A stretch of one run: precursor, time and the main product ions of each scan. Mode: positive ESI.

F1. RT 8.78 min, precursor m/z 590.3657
590.3682 100
531.3480 27
530.3482 47
478.2372 29
284.1466 17
280.1559 25
262.1477 20
234.1521 44
223.0988 36
207.1397 22

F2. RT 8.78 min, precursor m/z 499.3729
254.1420 34
236.1296 100
234.1131 15
208.1329 18
197.0878 20
182.1233 17
181.1252 57
178.1244 15
137.1387 14
126.0973 13

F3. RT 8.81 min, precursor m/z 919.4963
900.0250 25
710.5980 27
549.5515 28
523.3378 29
366.1413 100
293.1017 30
292.1033 76
274.0940 99
205.0889 23
204.0867 27

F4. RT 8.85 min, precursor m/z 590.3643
590.3640 100
588.3472 23
530.3441 47
418.2228 17
416.1963 15
281.1566 16
280.1574 34
262.1441 31
244.1356 18
234.1507 13

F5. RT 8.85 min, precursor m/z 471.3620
471.3583 100
283.2856 14
251.0465 12
195.9357 12
192.9974 10
151.0766 11
151.0204 11
139.0843 11
119.0947 15
110.0376 15

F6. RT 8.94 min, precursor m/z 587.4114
587.4109 100
585.3858 37
530.3636 31
528.3282 24
421.2563 48
356.1859 23
280.1535 31
263.1461 23
246.1419 24
188.1464 22

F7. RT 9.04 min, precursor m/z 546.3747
546.3759 100
437.2123 13
435.2544 35
434.2477 32
377.1916 17
336.1881 16
276.1605 20
235.1391 14
225.0806 27
217.1266 17

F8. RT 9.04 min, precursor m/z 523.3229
523.3242 100
411.1991 16
264.1310 16
246.1204 18
218.1197 21
192.1416 15
179.0756 13
177.0993 15
165.0942 15
150.0965 21

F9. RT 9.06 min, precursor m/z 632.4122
632.4135 100
630.4089 15
576.3964 7
572.3932 19
520.2860 20
510.6689 7
463.2343 11
461.2689 9
460.2700 14
408.1686 11

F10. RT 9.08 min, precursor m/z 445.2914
445.2888 100
389.2263 15
334.1759 14
333.1743 21
242.9615 12
197.9440 12
176.0792 10
170.9942 12
152.9907 11
149.0264 12

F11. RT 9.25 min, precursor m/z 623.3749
623.3729 100
621.4191 27
621.3604 18
545.3926 20
421.2501 45
279.0858 20
265.1301 18
262.1476 20
221.0805 22
215.1963 18

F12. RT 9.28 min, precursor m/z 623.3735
623.3688 100
621.3571 14
451.2325 12
421.2470 18
279.1375 13
259.1420 12
239.0928 24
237.0766 25
235.1523 12
193.0859 12

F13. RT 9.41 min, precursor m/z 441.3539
441.3545 100
340.3540 10
286.2307 10
265.2673 10
204.0963 14
203.1432 16
189.1699 12
167.0394 12
148.1228 10
139.1171 10

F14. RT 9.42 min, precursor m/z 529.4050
529.4044 100
267.1192 18
263.0672 19
221.0884 15
211.0608 41
194.0574 18
185.0833 38
184.8073 18
165.0626 23
143.0171 16

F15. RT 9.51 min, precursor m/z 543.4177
543.4204 100
483.3836 18
259.1429 17
258.1349 25
241.1337 15
225.0773 17
194.1171 14
183.0690 34
156.0713 26
137.0639 24

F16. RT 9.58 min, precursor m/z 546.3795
546.3762 100
544.4297 14
544.3599 11
543.4250 17
434.2531 18
432.2341 13
209.0790 10
185.0823 25
183.0677 35
139.0790 12

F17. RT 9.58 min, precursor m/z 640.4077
640.4161 48
638.3924 88
637.3907 100
271.1153 20
267.0886 15
237.1142 17
212.1004 20
211.0994 37
203.1298 17
87.0528 41

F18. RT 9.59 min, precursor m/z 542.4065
434.2479 29
432.2364 48
265.1329 43
264.1252 100
236.1293 23
192.1418 30
190.1233 26
183.0666 29
165.0587 27
137.0657 25

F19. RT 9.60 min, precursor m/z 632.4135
632.4105 100
630.3907 29
572.3914 29
460.2639 15
309.1525 17
308.1505 20
271.0677 12
234.1495 13
227.0479 12
211.0985 27

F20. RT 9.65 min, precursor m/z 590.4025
590.4006 100
588.5371 12
588.4841 13
587.5450 14
480.2817 16
478.2742 20
408.2501 15
336.2181 13
311.3035 14
263.1507 12

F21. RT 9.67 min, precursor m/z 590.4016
590.3979 100
479.2786 24
478.2732 58
366.1500 15
335.2274 9
310.3060 13
279.1809 10
177.0928 14
151.0570 9
118.0924 8

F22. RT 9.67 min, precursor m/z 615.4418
615.4442 100
438.3115 9
438.2809 9
382.2147 8
333.0836 8
241.1523 8
233.1932 8
227.1738 9
205.0969 8
99.0487 8

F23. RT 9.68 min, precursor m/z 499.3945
499.3969 100
497.3722 7
457.2782 7
425.3181 7
408.3104 7
401.2238 7
339.8583 12
335.2893 6
313.2637 10
143.1145 8

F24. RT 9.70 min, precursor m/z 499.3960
499.3958 100
496.0044 5
477.7759 7
285.1957 8
253.1800 5
228.2297 6
221.0883 5
168.0773 6
102.1345 6
86.9544 5

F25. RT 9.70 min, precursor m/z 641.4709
283.1213 7
281.1592 23
280.1541 100
263.1483 12
262.1461 25
235.1498 7
234.1473 32
223.1000 10
207.1389 19
185.0911 6

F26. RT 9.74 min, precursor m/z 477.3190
477.3180 100
365.1945 32
311.2920 21
243.0675 17
225.1506 14
179.1765 15
163.1536 15
153.0564 25
127.1575 14
100.0782 14

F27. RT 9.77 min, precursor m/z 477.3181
477.3177 100
474.3483 11
421.2009 9
366.1918 11
365.1967 24
339.2861 9
309.2700 8
188.1054 10
153.0582 20
109.1056 8

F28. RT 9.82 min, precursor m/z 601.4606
601.4664 100
599.4669 10
353.7019 11
330.0395 11
308.2981 8
287.2065 9
254.1454 11
208.1346 8
93.0765 8
89.0651 8

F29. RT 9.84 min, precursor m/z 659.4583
659.4577 100
599.4348 20
578.4549 8
577.4542 9
547.3344 20
418.2789 8
417.2657 19
353.2029 19
334.1284 11
87.0523 11

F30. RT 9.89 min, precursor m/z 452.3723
414.2683 29
413.2643 100
301.1413 47
210.1148 11
189.0219 15
182.1219 8
171.0071 9
164.1115 10
150.0952 11
136.1181 20

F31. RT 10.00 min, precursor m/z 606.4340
606.4319 100
492.2888 22
434.2867 67
337.1868 26
336.1824 41
322.1624 46
276.1621 85
258.1500 64
235.1356 36
217.1216 35

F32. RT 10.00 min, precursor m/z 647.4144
647.4153 100
645.4496 23
644.4078 32
589.4066 24
538.3375 22
475.2693 25
290.1386 23
281.1386 36
251.0929 30
235.1323 40

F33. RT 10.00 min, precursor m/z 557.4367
557.4360 100
499.3492 9
498.3481 34
446.2510 13
334.1770 11
274.1164 10
239.0551 8
179.0642 9
141.1266 8
123.0468 8

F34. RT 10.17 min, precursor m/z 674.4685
674.4584 100
671.4565 16
617.3979 22
565.3174 22
562.3326 16
384.2266 16
255.0880 20
239.0936 87
221.0837 20
193.0859 18

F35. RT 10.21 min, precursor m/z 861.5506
861.5466 43
637.2964 23
581.2359 45
563.2250 23
528.3019 26
527.2980 85
471.2347 79
415.1744 100
208.0017 31
184.0755 26

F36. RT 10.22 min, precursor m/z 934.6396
749.4216 59
731.4263 33
693.3585 75
638.3007 35
637.2970 65
581.2460 46
528.3032 55
527.2983 100
471.2322 77
415.1751 38

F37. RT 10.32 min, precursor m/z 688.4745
688.4730 100
686.4512 20
685.4332 9
631.4113 8
628.4534 7
576.3549 11
325.1676 7
308.1530 11
269.1052 8
251.0939 15

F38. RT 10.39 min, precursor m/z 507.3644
507.3622 100
505.3428 21
396.2391 14
395.2436 42
242.9622 15
219.1425 12
207.1180 16
135.1211 13
133.1070 12
95.0566 15

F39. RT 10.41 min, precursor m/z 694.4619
692.4614 78
691.4802 30
691.4412 57
690.4778 19
633.4412 19
632.4514 35
611.4727 17
610.4672 36
252.0946 16
251.0927 100

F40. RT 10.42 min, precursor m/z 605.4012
605.4039 100
603.4369 100
602.4362 93
545.3846 30
493.2705 32
491.3168 20
490.3118 22
321.1326 17
225.0799 62
207.0681 21

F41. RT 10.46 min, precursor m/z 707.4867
707.4853 100
705.5386 20
705.4457 27
647.4689 24
646.4619 56
377.3149 20
318.1878 20
228.0927 21
203.1263 21
184.0750 31

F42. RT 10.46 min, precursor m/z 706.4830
706.4818 100
703.4230 11
647.4619 19
646.4567 35
607.3854 9
596.3664 10
506.3275 10
290.1391 10
228.0843 12
125.0813 10

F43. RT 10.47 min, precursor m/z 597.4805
488.2958 20
338.1940 13
281.1209 9
265.1261 17
264.1237 100
262.1057 39
236.1648 10
192.1387 21
190.1247 11
163.1171 11

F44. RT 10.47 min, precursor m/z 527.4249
527.4245 100
525.2596 9
502.8133 9
447.1962 8
381.3371 9
350.2405 8
293.1725 9
155.1145 10
151.1544 8
99.1236 9

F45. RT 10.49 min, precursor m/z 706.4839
706.4805 100
663.4599 19
646.4667 52
611.5457 18
607.3871 14
421.3097 14
362.2748 17
361.2742 19
288.1053 13
184.0762 35

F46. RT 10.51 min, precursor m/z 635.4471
635.4470 100
633.4315 78
632.4152 18
523.3167 26
521.3115 21
503.2856 10
411.1942 14
409.1930 17
334.0457 10
139.0749 11

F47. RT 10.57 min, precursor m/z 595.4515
595.4526 100
518.3208 19
327.3338 14
310.3090 13
282.1337 14
264.1214 39
262.1137 25
234.1180 14
220.1434 13
190.1214 16

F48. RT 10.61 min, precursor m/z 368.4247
368.4246 100
328.2258 7
324.3269 21
209.0875 9
200.2159 8
185.1723 8
184.0730 7
111.1182 7
93.0785 11
91.0646 10

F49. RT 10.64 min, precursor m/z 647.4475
647.4471 100
612.5926 15
534.3594 15
456.4769 15
360.3734 15
265.2717 16
264.2711 48
252.2671 14
179.1072 14
125.0747 15

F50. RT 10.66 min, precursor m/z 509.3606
509.3575 100
398.2484 22
397.2276 25
392.1428 18
357.9364 18
283.2661 22
179.1447 18
177.0596 19
145.1050 19
88.0851 33

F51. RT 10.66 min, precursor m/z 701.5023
701.5050 100
699.5543 11
640.4653 14
624.4850 14
501.3860 10
459.3220 10
437.1789 10
383.2425 10
157.1279 16
81.0819 14

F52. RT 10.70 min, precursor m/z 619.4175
619.4180 100
617.4751 10
617.4561 11
617.3938 9
577.3701 16
507.2901 23
395.1729 9
282.3232 9
254.2812 10
229.2191 9

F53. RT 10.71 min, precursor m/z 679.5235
679.5288 34
677.4062 44
465.3268 62
409.2626 24
392.2659 36
391.2592 100
313.2714 25
307.2052 27
279.1393 32
251.1422 43

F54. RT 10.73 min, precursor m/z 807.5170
807.5229 100
805.9999 19
805.5110 34
747.5169 29
627.5322 51
625.5067 25
361.2652 25
254.2820 18
207.9996 26
184.0750 92

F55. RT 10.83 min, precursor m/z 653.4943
653.4987 100
651.5906 14
464.2652 17
463.3576 15
371.2419 17
282.3133 14
264.2764 14
225.0372 13
211.0989 13
191.1410 13

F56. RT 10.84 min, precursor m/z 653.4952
653.4928 100
651.5599 12
651.4888 12
649.5673 18
267.0801 12
259.1680 13
239.0829 12
142.1249 12
111.0890 15
89.0709 14

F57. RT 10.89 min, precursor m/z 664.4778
664.4764 100
662.4920 64
553.3624 15
552.3544 40
550.3683 29
380.1993 22
372.2589 16
336.2133 18
278.1372 18
234.1592 21

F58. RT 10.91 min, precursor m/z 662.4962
662.4959 100
660.4882 17
552.3529 33
550.3735 34
492.3321 17
438.2416 15
383.2191 12
324.1445 18
275.1650 12
166.0942 13

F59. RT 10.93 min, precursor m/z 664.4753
664.4790 94
662.4908 100
661.7310 12
604.4531 13
552.3547 40
551.3664 15
550.3649 15
492.3367 16
278.1375 13
157.1291 15

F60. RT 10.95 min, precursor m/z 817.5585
817.5632 85
816.0511 26
815.5244 71
815.0402 100
814.5333 84
796.6697 27
635.6145 45
344.1429 27
287.1861 41
229.1345 38

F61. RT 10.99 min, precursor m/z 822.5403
822.5413 100
820.5370 47
819.5255 30
756.5477 13
404.7995 13
283.2687 14
283.1172 17
265.1080 24
219.1007 13
175.1365 13

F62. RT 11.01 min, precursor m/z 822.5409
822.5510 100
820.5365 63
819.5143 80
818.5598 36
762.5151 28
760.5016 19
648.4668 19
311.1983 23
283.1165 36
215.1289 19

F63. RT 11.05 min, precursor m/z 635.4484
635.4509 100
633.4293 28
524.3207 6
523.3815 5
523.3207 20
521.3046 11
467.2722 6
464.1534 5
268.3033 5
264.2681 6

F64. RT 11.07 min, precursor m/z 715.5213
715.5218 59
712.5438 14
591.4111 13
579.5252 14
578.5160 59
577.5197 100
412.5032 13
293.2076 13
266.1035 14
117.9609 16

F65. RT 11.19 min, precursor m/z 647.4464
647.4449 100
587.4258 27
518.3430 19
423.1882 18
350.1568 27
304.1515 24
286.1438 32
229.0779 32
211.0592 25
165.0535 22

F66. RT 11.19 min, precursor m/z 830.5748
830.5751 100
828.5607 21
748.5005 14
649.5153 15
341.1862 13
334.1705 13
332.1522 14
208.0001 16
200.1258 19
184.0772 29

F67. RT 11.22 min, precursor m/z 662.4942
662.4941 100
644.0050 15
551.3507 14
550.3730 20
438.2357 16
385.1858 18
295.1915 14
290.9582 15
205.1083 14
153.0989 16

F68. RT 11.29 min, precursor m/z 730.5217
730.5177 49
728.5233 12
477.3283 11
391.2762 25
339.2885 22
294.1335 13
240.0966 11
239.0937 14
185.0841 10
184.0762 100

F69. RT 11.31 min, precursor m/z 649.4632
649.4631 100
647.4476 27
589.4337 4
539.3613 4
538.3407 5
537.3365 20
535.3168 6
214.0784 4
213.0774 16
139.0786 4

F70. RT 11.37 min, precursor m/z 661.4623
661.4606 100
659.4999 18
551.3338 22
550.3591 18
549.3331 20
497.2002 14
308.1460 14
262.2518 24
245.2254 15
158.0323 16

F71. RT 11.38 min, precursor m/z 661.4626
661.4680 100
549.3408 16
477.3166 36
273.2099 17
265.1773 15
249.1295 15
232.1873 17
226.0793 14
217.1841 18
215.1675 15

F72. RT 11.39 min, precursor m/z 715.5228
715.5209 35
579.5413 18
578.5250 20
577.5206 100
437.2787 15
400.3018 16
245.2760 18
234.1146 15
121.1056 15
109.1099 18

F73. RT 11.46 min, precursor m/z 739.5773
736.4543 27
698.4547 15
599.4949 17
326.1641 16
308.1482 100
290.1400 14
262.1466 17
184.0776 50
164.0117 30
120.9729 18

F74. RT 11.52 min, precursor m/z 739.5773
736.4437 17
603.5293 20
575.4263 25
309.1590 17
308.1491 100
290.1416 17
251.0936 33
184.0749 70
177.1312 18
164.0131 21

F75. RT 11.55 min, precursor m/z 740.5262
736.4529 17
684.5100 51
603.5349 33
599.4945 16
575.4232 31
309.1537 22
308.1481 100
290.1365 30
269.1013 18
251.0916 21

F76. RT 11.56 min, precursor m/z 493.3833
493.3816 100
448.4833 7
447.3978 6
440.0116 9
405.2344 8
383.2624 12
382.2602 24
381.2607 59
314.6719 7
269.1370 31

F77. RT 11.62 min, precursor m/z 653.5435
544.3596 54
282.1292 22
280.1186 17
265.1257 26
264.1253 100
263.1135 20
262.1081 28
225.0743 67
220.1020 15
192.1413 15

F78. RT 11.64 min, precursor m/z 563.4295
563.4265 83
561.3677 24
561.3179 100
560.5096 20
560.3802 28
515.3219 17
451.2985 19
282.2831 23
264.2689 64
142.0610 14

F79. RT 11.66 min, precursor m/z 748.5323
748.5287 100
746.5102 38
707.4999 63
689.5158 20
688.5105 32
667.5298 21
609.5171 24
480.3231 21
361.2747 40
164.0120 37

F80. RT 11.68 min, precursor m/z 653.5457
653.5395 10
337.2005 10
282.1328 33
265.1267 26
264.1259 100
243.0956 10
196.1171 10
192.1427 17
162.1271 11
140.1110 10

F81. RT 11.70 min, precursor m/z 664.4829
664.4860 100
662.4636 72
661.4611 78
626.8900 27
551.3600 45
534.3690 28
489.3084 36
225.0793 57
209.0846 38
185.1187 27

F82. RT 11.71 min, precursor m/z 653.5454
546.3772 35
544.3707 20
282.1320 20
265.1239 20
264.1516 19
264.1239 100
236.1258 29
225.0709 19
193.1604 19
192.1407 33

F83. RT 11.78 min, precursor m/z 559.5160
559.5148 100
557.4846 12
557.4739 12
515.3143 19
449.2851 13
365.3954 12
219.2133 14
219.0956 9
167.1053 9
124.0878 11

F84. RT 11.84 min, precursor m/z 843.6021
843.6024 100
790.5219 16
783.5825 39
761.6113 23
533.3391 17
338.2336 19
291.2129 16
157.1268 17
133.0907 15
87.0527 15

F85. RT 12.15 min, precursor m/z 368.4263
368.4285 100
324.3304 30
313.2343 5
300.3353 4
267.2721 6
186.1919 5
180.0591 4
177.0921 4
85.1137 4
79.0619 4

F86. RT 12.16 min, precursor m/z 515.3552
515.3513 100
459.2867 13
449.1782 16
443.6929 13
379.7963 14
283.2774 15
257.2741 18
256.2673 16
113.0633 14
81.0787 17

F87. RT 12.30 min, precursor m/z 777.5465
777.5513 65
775.5430 51
774.5463 100
773.5353 37
731.4846 55
633.5247 41
577.5137 24
387.2864 25
164.0144 44
120.9721 44

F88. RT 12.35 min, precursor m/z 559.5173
559.5132 100
557.4352 16
553.9869 11
515.3141 21
420.2545 17
349.6727 12
197.0392 12
165.1168 12
149.0241 13
87.0564 17

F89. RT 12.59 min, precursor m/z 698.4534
696.5748 11
561.5269 21
462.2885 14
390.2739 13
364.2607 41
339.2885 100
313.2806 26
279.2676 17
247.9049 12
165.1635 13

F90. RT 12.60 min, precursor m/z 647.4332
647.4332 100
645.5421 27
644.5153 19
393.2334 17
353.2316 18
331.1243 16
280.2660 16
215.1293 17
203.1320 17
117.0946 16

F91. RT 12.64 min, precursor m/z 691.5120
691.5109 100
689.4958 25
689.4436 7
681.6198 4
580.3851 7
579.3935 20
468.2582 4
467.2603 11
465.2438 4
463.9067 4

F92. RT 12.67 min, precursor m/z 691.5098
691.5099 100
689.5009 11
689.4400 7
668.4269 3
580.3922 7
579.3807 13
561.9929 3
551.5087 3
467.2683 3
184.0813 5

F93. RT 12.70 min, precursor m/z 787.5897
787.5881 52
785.5119 36
784.5676 36
783.5743 24
603.5305 45
578.5178 29
207.9975 43
185.0772 35
184.0763 100
146.9858 27

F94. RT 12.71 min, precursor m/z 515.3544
515.3521 100
513.4214 16
473.3751 16
470.3136 14
398.8457 16
283.2622 24
257.2634 14
133.1041 14
117.9670 14
95.0581 19

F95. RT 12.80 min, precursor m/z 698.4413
698.4445 16
633.5063 14
561.5151 44
491.0380 13
390.2756 14
364.2595 28
339.2871 100
313.2712 23
279.2827 12
97.1112 12

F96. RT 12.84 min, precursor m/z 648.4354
648.4279 73
645.3527 56
621.4202 58
573.3781 53
363.9097 54
351.2800 53
262.2358 60
233.1781 93
228.8216 56
87.0545 100

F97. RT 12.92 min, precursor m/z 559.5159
559.5160 100
557.2250 17
556.4473 15
531.3911 14
515.3146 34
481.1771 21
457.2827 16
445.2462 14
311.3083 20
87.0529 24

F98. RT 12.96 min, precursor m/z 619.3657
619.3644 100
617.4859 27
616.5844 15
616.5411 22
370.2472 14
367.8147 14
314.7363 14
254.9957 15
247.0843 15
199.1344 20

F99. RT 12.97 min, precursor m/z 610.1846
415.0405 32
357.0687 28
356.0708 79
355.0695 100
300.0638 21
299.0616 55
285.0123 41
281.0493 22
239.0964 45
221.0874 35

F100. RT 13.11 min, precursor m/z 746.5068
746.5012 81
707.4957 100
609.5240 35
604.5377 17
603.5359 18
587.5352 19
441.2321 18
184.0774 25
164.0133 67
120.9728 43

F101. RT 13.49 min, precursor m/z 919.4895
822.9108 48
804.6796 53
771.6436 38
510.2905 40
366.1441 40
350.7326 40
304.0202 42
275.0951 36
274.0958 100
186.0768 36

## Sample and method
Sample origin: Mus musculus
MS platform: maXis
Sample: extract: methanol-water (1:1); sex: female; health: healthy; genotype: specific pathogen free; method: extraction methanol-water (1:1); C18 positive ESI
Dataset: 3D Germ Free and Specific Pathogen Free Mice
